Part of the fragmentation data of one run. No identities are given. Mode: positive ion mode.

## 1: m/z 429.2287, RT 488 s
tall (>30%) at m/z 226.949,370.970,387.066,106.077,158.966,291.888,392.780,331.270,371.146,379.256,411.252,311.010,365.277,303.167,386.123,427.294.

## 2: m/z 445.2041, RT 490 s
tall (>30%) at m/z 443.329,155.093,264.943,443.283,218.105,186.078,331.186,442.213,137.058,206.119,318.966,359.851,261.129,375.803,226.951,443.134,298.108.
medium (10-30%) at m/z 430.322.

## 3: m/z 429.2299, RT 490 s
tall (>30%) at m/z 427.248,226.951,158.968,426.417,107.071,334.712,385.978,344.872,367.181,427.299,287.191,398.038,386.201,410.312,426.286.

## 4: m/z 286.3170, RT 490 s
tall (>30%) at m/z 244.227,224.899,160.881,163.140,245.058,246.012,220.932,276.935,140.873,183.215,266.254,284.333.

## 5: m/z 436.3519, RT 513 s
tall (>30%) at m/z 270.243.
medium (10-30%) at m/z 271.241,434.282,434.428,404.019,339.289,325.036,106.950,214.180,275.892,409.296,392.250,349.860,226.214,242.211,355.188,356.915,198.228,322.215,406.218,277.236,416.100.

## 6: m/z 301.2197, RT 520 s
tall (>30%) at m/z 258.250,276.261.
medium (10-30%) at m/z 257.247,299.185,207.181,186.899,137.133,184.894,259.252,143.106,173.151,241.136,258.310,109.097,240.244,142.165,233.105,276.157,125.125,144.096,277.259,235.127.

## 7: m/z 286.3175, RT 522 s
tall (>30%) at m/z 284.292,227.178,263.113,102.090,233.159,268.305.

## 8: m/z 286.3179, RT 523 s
tall (>30%) at m/z 284.290,217.121,224.204,113.060,187.084,157.096,131.090,261.154,209.069,224.070,216.919,137.142,207.134,276.275,75.903,264.888.

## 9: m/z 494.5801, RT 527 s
tall (>30%) at m/z 288.927,226.948,152.052,436.665,437.289,123.120,133.097,261.859,220.900,291.239,426.224,158.966,449.196,483.351,301.219,328.227,279.048,184.899,414.280,433.133,491.532,362.927.

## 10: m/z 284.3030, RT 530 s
tall (>30%) at m/z 248.252,247.239,109.103,282.218,191.183,195.169,167.191,264.124,111.078,136.118,80.032,135.120,265.247,205.197,209.184,243.875,100.073,256.270,281.193,113.101,158.151,185.154.

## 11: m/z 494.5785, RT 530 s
tall (>30%) at m/z 226.957,362.918,276.163,225.102,393.232,491.134,99.029,158.963,302.217,140.960,346.911,491.086,234.005,220.929,288.921.

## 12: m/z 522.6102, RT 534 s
tall (>30%) at m/z 519.406,464.738,240.271,479.187,149.022,385.180,519.333,283.108,307.258,189.065,457.197,237.113,362.289,354.783,489.816,414.785,484.414,326.958,493.447,281.149,288.920,336.840.

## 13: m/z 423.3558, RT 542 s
tall (>30%) at m/z 295.197,216.917,371.164,288.924,366.181,323.899,220.932,171.062,313.211,357.151,288.970,297.201,205.188,353.259,354.288,409.275,420.287,421.334,389.303,405.215,378.860,421.298.

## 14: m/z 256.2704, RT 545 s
tall (>30%) at m/z 238.256,140.085,233.066,159.184,203.178,219.205,236.887,216.951,127.145,127.886,231.049,237.114,95.092,216.049,225.917,101.101,145.122,196.204,224.189,236.930,189.972,202.988.

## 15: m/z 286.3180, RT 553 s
tall (>30%) at m/z 284.293.
medium (10-30%) at m/z 220.936,174.029,128.152,239.162,284.340,186.893,273.827,157.014,284.227,215.203,235.899,269.324,189.972,217.045,283.902,184.880,270.275.

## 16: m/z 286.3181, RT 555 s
tall (>30%) at m/z 284.295.
medium (10-30%) at m/z 154.100,90.977,204.900,168.048,220.931,265.909,284.336,217.077,268.303.

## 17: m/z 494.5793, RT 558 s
tall (>30%) at m/z 356.905,288.920,346.911,492.311,492.543,172.121,226.956,285.151,195.086,236.912,486.818,491.337,173.156,385.249,158.976,357.924,445.239,459.323,286.315,424.184,300.725,329.190.

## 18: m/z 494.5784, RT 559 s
tall (>30%) at m/z 158.961,226.952,362.929,492.548,140.073,372.269,471.787,430.305,424.287,492.363,492.971,227.002,485.278,492.286.
medium (10-30%) at m/z 220.933,303.859,318.969,369.082,491.342,382.833,385.237,492.891.

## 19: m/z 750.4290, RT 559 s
tall (>30%) at m/z 709.382,711.380,710.382,712.381.
medium (10-30%) at m/z 713.387,153.080,226.957.
short (<10%) at m/z 226.947,694.341,747.532,573.852,653.336,682.541,475.269,593.094,429.438,451.154,268.968,386.242,421.128,454.177,687.943.

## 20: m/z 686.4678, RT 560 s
tall (>30%) at m/z 226.952,683.968,362.936,347.300,288.925,684.477,598.903,256.967,328.290,468.034,650.407,286.853,540.893,599.999,660.946,667.438,157.099,275.825,399.245,468.693,483.245,670.867.

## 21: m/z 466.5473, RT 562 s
tall (>30%) at m/z 262.929,409.275,463.282,155.107,251.018,458.261,248.170,226.956,463.212,360.276,399.289,439.863,463.421,464.341,135.050,357.314,368.424,463.331,217.966,240.151,399.257,400.913.

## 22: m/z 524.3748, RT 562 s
tall (>30%) at m/z 522.596.
short (<10%) at m/z 101.101,483.170,522.467,498.486,513.887,522.689,520.531,289.234,521.348,322.908,521.303,320.863,492.912,457.141,457.201,504.323,288.923,522.334.

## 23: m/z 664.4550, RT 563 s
tall (>30%) at m/z 226.950,662.451,661.468,619.398,661.960,310.279,597.411,662.113,385.239,224.266,525.305,230.203,320.695,140.957,278.207,321.183,209.130,227.950,246.096,412.264,510.514,215.068.

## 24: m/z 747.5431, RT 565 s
tall (>30%) at m/z 709.380.
medium (10-30%) at m/z 711.375,710.383,745.552.
short (<10%) at m/z 404.931,712.390,498.877,685.997,200.946,259.937,443.041,213.954,430.905,288.918,447.151,492.868,560.865,709.991,745.832,744.843,439.663,463.246.

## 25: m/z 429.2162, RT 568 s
tall (>30%) at m/z 218.102,226.951.
medium (10-30%) at m/z 172.116.
short (<10%) at m/z 220.101,427.347,219.107,427.296,104.015,226.249,157.089,217.999,116.053,257.085,129.960,136.830,107.851,366.300,117.054,294.933,197.114,189.016,227.070.

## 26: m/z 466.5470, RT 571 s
tall (>30%) at m/z 464.368,270.243,243.213,242.209.
medium (10-30%) at m/z 423.331,156.135,226.947,425.176,242.283,113.972,170.976,271.244,158.965,423.154,463.336,281.079,424.319.

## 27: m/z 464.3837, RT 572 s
tall (>30%) at m/z 242.211,270.242,271.245.
medium (10-30%) at m/z 298.276,462.326,179.106,446.302,270.278,259.917,432.768,329.857,194.796,389.417,323.280,431.763,198.194,418.380,158.962,243.201,368.283,340.907,462.403.

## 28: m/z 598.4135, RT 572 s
tall (>30%) at m/z 158.965,596.473,596.418,165.169,294.941,578.552,296.868,226.953,595.904,465.313,276.160,419.219,595.380,595.941,242.209,494.562,499.896,588.392,588.435,277.186,421.246,533.064.

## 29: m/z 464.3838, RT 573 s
tall (>30%) at m/z 270.239,298.271,299.273.
medium (10-30%) at m/z 242.210,386.994,173.156,296.916,461.805,394.863,226.949,158.965,282.051,423.127,462.210,268.264,300.286,449.507,219.096,207.948,264.923,412.050,243.216.

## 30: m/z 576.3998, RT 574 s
tall (>30%) at m/z 573.406,320.182,565.900,422.881,569.237,574.411,235.132,311.936,574.252,184.888,170.010,573.900,155.998,467.358,287.835,448.115.

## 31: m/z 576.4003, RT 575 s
tall (>30%) at m/z 574.406,226.951,235.127,442.867,424.893,573.447,573.898,556.053,574.898,531.888,232.129,465.381,271.113,565.894,566.884,320.253,493.858,507.143,554.028,214.181,462.214,134.094.

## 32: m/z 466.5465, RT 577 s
tall (>30%) at m/z 464.372,243.223,214.185,298.273,242.277,125.040,265.089,367.317,220.096,273.165,402.396,463.366.
medium (10-30%) at m/z 220.051,242.205,270.240,275.036,301.249,351.294,327.033,464.227,242.252,140.066.

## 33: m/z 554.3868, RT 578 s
tall (>30%) at m/z 551.891,226.951,352.897,552.398,532.315,523.828,551.811,385.372,518.327,287.181,362.917,276.156,340.213,512.544,525.277,546.099,551.389,551.586,295.064,544.399,430.362,469.301.

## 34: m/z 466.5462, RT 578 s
tall (>30%) at m/z 464.384,298.293,367.331,368.322,422.358,209.141,271.241,464.262,177.000,463.769,288.923,232.889,242.211,425.148,204.175,214.177,214.263,242.178,431.211.

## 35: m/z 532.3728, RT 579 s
tall (>30%) at m/z 530.379,529.388,430.914,404.223,135.011,254.140,133.099,265.163,336.928,395.722,522.331,400.865,115.109,125.133,478.232,529.334,530.327,191.203,396.086,471.792,521.869,243.145.

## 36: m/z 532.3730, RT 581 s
tall (>30%) at m/z 133.085,521.869,530.378,529.379,530.873,529.875,158.965,226.951,521.366,529.323,493.487,169.196,506.207,232.126,465.223,515.016,530.518,491.085,210.118,244.930,254.140,262.942.

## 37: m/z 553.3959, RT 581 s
tall (>30%) at m/z 551.698,423.131,401.244,133.082,260.926,362.922,483.976,428.317,273.165,311.205,319.218,461.338,377.281,330.244,429.289,307.258,551.338,192.982,416.863.

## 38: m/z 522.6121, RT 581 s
tall (>30%) at m/z 270.313,184.883,520.578,132.988,519.331,520.354,137.109,184.172,226.950,273.135,321.858,457.665,489.292,237.230,320.868,520.446.

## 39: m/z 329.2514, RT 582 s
tall (>30%) at m/z 286.285,304.286,110.103,287.286,156.185,268.276,178.172,250.256,252.170,270.282,229.108,171.028,287.175,327.205.
medium (10-30%) at m/z 285.278.

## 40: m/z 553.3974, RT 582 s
tall (>30%) at m/z 551.345,550.621,518.318,551.393,214.152,551.628,549.574,281.192,550.381,550.988,551.895,530.114,226.947,294.958,192.915,408.986,543.376,227.202,487.270,264.176,509.382,549.301.

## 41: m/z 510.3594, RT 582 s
tall (>30%) at m/z 508.582,508.541.
medium (10-30%) at m/z 507.327,191.112,363.813,507.136,474.284,202.875,298.324,360.262,373.183,267.131,499.367,408.218,321.191,325.283,501.356,507.358,508.341,439.154,470.366,500.343.

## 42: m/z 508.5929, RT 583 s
tall (>30%) at m/z 371.162,298.163,199.125,315.245,231.125,402.269,505.491,492.546,483.919,270.312,434.465,492.467,166.086,425.328,133.087,160.974,499.344,397.839,471.161,376.292,500.359,304.894.

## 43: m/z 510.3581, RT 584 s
tall (>30%) at m/z 508.577.
medium (10-30%) at m/z 508.368,306.893,507.855,203.028,397.229,391.167,282.224,226.958,374.210,232.124.
short (<10%) at m/z 318.798,507.802,287.147,352.190,373.222,439.325,492.544,325.807,379.309,464.317,169.193.

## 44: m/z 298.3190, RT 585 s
tall (>30%) at m/z 184.895,259.096,296.145,233.131.

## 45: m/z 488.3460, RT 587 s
tall (>30%) at m/z 477.337,356.913,486.392,293.047,158.957,485.335,226.962,351.197,485.412,209.063,409.178,410.467,145.016,338.101,219.181,485.460,486.336.

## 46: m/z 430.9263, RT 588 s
tall (>30%) at m/z 226.951.
medium (10-30%) at m/z 349.270,429.243,321.235,362.926,429.322,350.276,135.051,158.965,320.862,382.853,428.245.
short (<10%) at m/z 175.065,363.927,390.797,159.965,322.254,219.040,320.285,387.010,137.135,135.078.

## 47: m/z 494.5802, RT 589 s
tall (>30%) at m/z 226.952,492.545,492.600,242.280,491.364,235.090,378.756,474.818,445.285.
medium (10-30%) at m/z 274.789,205.191,239.091,219.981,291.898,375.147,158.971,292.969,431.358,184.978,411.748,177.117,294.939.

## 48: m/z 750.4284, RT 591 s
tall (>30%) at m/z 709.378,711.382,710.382.
medium (10-30%) at m/z 712.386.
short (<10%) at m/z 226.948,695.372,693.340,709.514,696.353,695.336,362.923,467.118,680.266,747.847,486.365,158.965,256.965,518.132,550.862,713.390,424.881,247.236.

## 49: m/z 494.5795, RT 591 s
tall (>30%) at m/z 226.949,492.542.
medium (10-30%) at m/z 270.317,294.938,220.926,402.165,256.270,446.150,492.371,163.117,288.929,158.963,485.268,491.400,276.160,337.959,357.152,293.204,475.325,486.224,427.136,430.920.

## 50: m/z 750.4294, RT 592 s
tall (>30%) at m/z 709.379,711.378,710.382.
medium (10-30%) at m/z 712.383.
short (<10%) at m/z 226.954,158.961,710.048,694.381,713.395,382.961,406.976,653.293,693.344,522.785,551.969,327.059,615.837,688.475.

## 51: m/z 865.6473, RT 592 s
tall (>30%) at m/z 226.953,430.911,252.973,576.873,277.149,412.684,388.849,360.269,359.220,808.886,847.152,362.937,527.180,851.466,262.045,411.125,453.168,650.911,794.103,227.953,316.684,417.172.

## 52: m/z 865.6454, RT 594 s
tall (>30%) at m/z 226.950,430.905,660.800,423.266,210.086,443.025,749.832,709.446,401.332,158.968,220.941,812.870,320.861,586.313,661.796,184.883,522.731,592.681,729.789,229.961.
medium (10-30%) at m/z 728.827,263.126.

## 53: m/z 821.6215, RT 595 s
tall (>30%) at m/z 226.953,362.924,388.845,466.232,306.139,494.567,512.770,265.984,363.924,337.853,350.296,433.332,341.197,437.234,641.125,277.183,686.165,283.115,550.139,818.270,819.044,159.966.

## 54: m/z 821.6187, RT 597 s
tall (>30%) at m/z 226.951,430.912,444.819,297.153,819.539,723.797,158.964,719.328,363.931,437.201,698.732,175.959,218.108,447.901,262.771,520.377,304.814,344.876,362.918.
medium (10-30%) at m/z 401.268,794.233,294.924.

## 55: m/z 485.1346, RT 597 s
tall (>30%) at m/z 172.115.
medium (10-30%) at m/z 441.130,116.053.
short (<10%) at m/z 439.131,174.112,173.120,447.431,218.098,454.796,459.528,172.027,117.954,125.131,109.063,112.018,345.896,269.804,348.332,117.052,452.279,483.361,308.047.

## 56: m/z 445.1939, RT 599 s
tall (>30%) at m/z 218.102.
medium (10-30%) at m/z 219.108,172.117,220.098,443.346,443.297,129.942.
short (<10%) at m/z 108.051,203.183,235.132,203.064,319.224,116.050,135.066,389.213,306.888,330.255,242.926,101.923,209.123,285.217,334.805.

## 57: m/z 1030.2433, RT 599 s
tall (>30%) at m/z 172.115,608.022,485.124,606.024,218.102.
medium (10-30%) at m/z 487.117,609.016,610.018,173.117,488.116,486.126,116.051,489.119,220.100,607.033.
short (<10%) at m/z 174.110,441.128,218.166,226.953,564.040,362.944,172.058.

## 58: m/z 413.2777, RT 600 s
tall (>30%) at m/z 410.471,411.472,371.156,393.259,199.159,310.829.
medium (10-30%) at m/z 302.146,126.976,122.102,123.118,301.141,395.362,140.957,159.111,349.283,225.024,410.266,353.315,236.220,308.018,294.781,343.129.

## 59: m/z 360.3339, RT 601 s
tall (>30%) at m/z 226.952,158.965,341.307,314.951,264.127,185.059,209.962,300.735,230.100,263.161,271.081,293.181,321.697,249.143.

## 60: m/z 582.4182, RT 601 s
tall (>30%) at m/z 226.949,160.089,336.925,580.918,116.051,431.308,251.125,308.892,233.177,158.976,108.083,327.253,579.333,311.929,415.321,551.839,229.036,375.903,414.279,174.936,569.869,580.248.

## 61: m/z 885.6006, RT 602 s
tall (>30%) at m/z 495.299,413.265,496.302.
short (<10%) at m/z 497.308,495.567,494.566,414.271,410.470,301.138,496.572,881.581,749.805,158.965,226.952,330.248,413.077,255.318,95.119,426.371,495.438,329.247,499.318.

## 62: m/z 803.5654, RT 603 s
tall (>30%) at m/z 413.264.
medium (10-30%) at m/z 414.267,301.138,226.951.
short (<10%) at m/z 415.271,430.921,315.279,252.881,801.594,329.250,733.997,527.737,199.954,363.907,800.513,801.532,495.307,172.115,346.862,353.805,411.238,329.821.

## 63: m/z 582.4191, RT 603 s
tall (>30%) at m/z 514.872,172.117,158.962,548.868,578.896,238.921,294.941,305.835,571.427,192.073,451.664,90.977,263.119,282.321,368.763,470.779,349.279,153.883,362.913,446.889,516.416,352.160.

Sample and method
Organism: Cyanobacteria
Acquired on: maXis
Preparation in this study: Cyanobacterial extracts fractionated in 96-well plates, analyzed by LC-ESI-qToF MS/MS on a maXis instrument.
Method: LC-ESI-qToF MS/MS, maXis
Data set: Cyanobacteria
Accession: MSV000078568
